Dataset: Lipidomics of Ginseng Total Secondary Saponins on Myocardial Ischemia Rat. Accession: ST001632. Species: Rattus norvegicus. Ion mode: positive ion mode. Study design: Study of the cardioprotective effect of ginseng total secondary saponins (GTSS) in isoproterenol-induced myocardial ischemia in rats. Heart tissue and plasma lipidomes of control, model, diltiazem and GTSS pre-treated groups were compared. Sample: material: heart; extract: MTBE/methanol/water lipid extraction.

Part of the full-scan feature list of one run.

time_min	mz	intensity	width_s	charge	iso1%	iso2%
16.36	871.715	3.5e4	14	1	49	-
16.36	877.767	1.7e4	10	-	-	-
16.36	876.738	1.2e4	10	-	-	-
16.37	897.730	6.8e4	13	-	-	-
16.37	907.772	4.9e4	14	-	-	-
16.39	928.832	4.4e4	12	1	58	-
16.40	876.801	1.0e6	11	1	62	18
16.40	902.816	6.8e5	10	1	56	19
16.40	850.785	6.0e5	10	1	51	14
16.40	824.770	1.3e5	10	1	48	-
16.40	792.595	1.2e5	19	1	37	-
16.40	679.511	1.2e5	36	-	-	-
16.40	882.759	4.9e4	13	-	-	-
16.40	809.622	3.7e4	20	1	68	-
16.40	438.400	2.0e4	11	-	-	-
16.40	696.537	2.0e4	16	-	-	-
16.40	905.678	1.9e4	17	-	-	-
16.42	898.733	3.4e4	13	-	-	-
16.43	908.775	2.8e4	11	-	-	-
16.47	881.756	7.1e4	15	-	-	-
16.48	923.746	4.3e4	12	1	62	-
16.50	794.601	1.0e4	9	-	-	-
16.51	927.661	1.4e4	17	-	-	-
16.54	702.496	1.1e4	7	-	-	-
16.60	860.805	1.0e4	6	-	-	-
16.70	890.816	2.6e4	12	-	-	-
16.70	864.801	2.1e4	9	1	66	-
16.71	838.785	1.0e4	10	-	-	-
16.71	929.838	7.9e3	8	-	-	-
16.74	891.820	2.1e4	9	-	-	-
16.74	916.831	1.2e4	7	1	59	-
16.74	874.785	8.1e3	9	-	-	-
16.81	425.214	1.3e4	23	-	-	-
16.81	810.600	1.1e4	31	-	-	-
16.81	718.538	9.4e3	24	-	-	-
16.81	786.600	8.9e3	11	-	-	-
16.82	413.266	8.4e3	11	-	-	-
16.98	956.864	1.0e4	5	-	-	-
17.00	403.232	2.2e4	7	-	-	-
17.01	857.832	4.9e4	12	-	-	-
17.01	900.749	1.8e4	13	-	-	-
17.01	702.496	1.4e4	17	-	-	-
17.01	873.730	1.1e4	10	-	-	-
17.03	878.816	2.5e5	12	1	67	19
17.03	814.577	6.0e4	33	1	43	-
17.03	883.772	3.8e4	12	1	49	-
17.03	930.848	3.8e4	9	1	60	-
17.03	909.787	3.1e4	12	-	-	-
17.03	794.602	1.2e4	17	-	-	-
17.04	904.832	2.3e5	12	1	56	16
17.04	852.801	1.1e5	11	1	49	17
17.04	925.761	2.8e4	15	1	83	-
17.04	809.621	2.7e4	32	-	-	-
17.09	858.836	2.9e4	13	-	-	-
17.09	899.746	2.6e4	15	-	-	-
17.09	910.791	1.9e4	12	-	-	-
17.09	857.756	1.5e4	11	1	64	-
17.09	878.780	8.3e3	10	-	-	-
17.18	718.537	8.1e3	14	-	-	-
17.26	425.215	1.6e4	4	-	-	-
17.28	786.600	7.8e3	8	-	-	-
17.39	786.601	9.2e3	6	-	-	-
17.67	441.188	1.0e4	5	-	-	-
17.73	905.678	9.6e3	9	-	-	-
17.75	906.848	5.6e4	11	1	51	16
17.75	880.832	3.4e4	12	-	-	-
17.77	932.863	1.7e4	11	1	64	-
17.77	958.880	9.2e3	8	1	62	-
17.78	927.777	1.0e4	11	-	-	-
17.81	881.835	2.2e4	10	-	-	-
18.22	905.679	8.4e3	33	-	-	-
18.48	718.537	8.1e3	29	-	-	-
18.49	1061.961	1.7e4	8	1	66	-
18.49	403.233	1.6e4	20	-	-	-
18.56	441.188	1.2e4	4	-	-	-
18.56	908.864	1.0e4	10	-	-	-
19.05	425.214	2.1e4	19	-	-	-
19.05	429.240	8.4e3	24	-	-	-
19.11	413.266	1.4e4	34	-	-	-
19.16	429.240	9.8e3	6	-	-	-
19.18	403.232	1.4e4	44	-	-	-
19.31	425.214	1.8e4	17	-	-	-
19.61	803.542	9.6e3	10	-	-	-
19.83	441.188	1.2e4	28	-	-	-
20.12	441.188	1.2e4	13	-	-	-
20.17	429.240	1.2e4	44	-	-	-
20.21	413.266	1.2e4	46	-	-	-
20.34	429.240	9.4e3	9	-	-	-
20.46	441.188	1.2e4	22	-	-	-
20.60	425.214	2.1e4	26	-	-	-
20.82	441.188	1.3e4	12	-	-	-
21.21	429.240	1.2e4	8	-	-	-
21.22	403.232	1.2e4	43	-	-	-
21.43	441.188	1.2e4	28	-	-	-
22.17	425.214	2.1e4	120	-	-	-
22.64	696.537	9.3e3	7	-	-	-
22.92	403.232	1.6e4	34	-	-	-
23.71	403.232	1.0e4	22	-	-	-
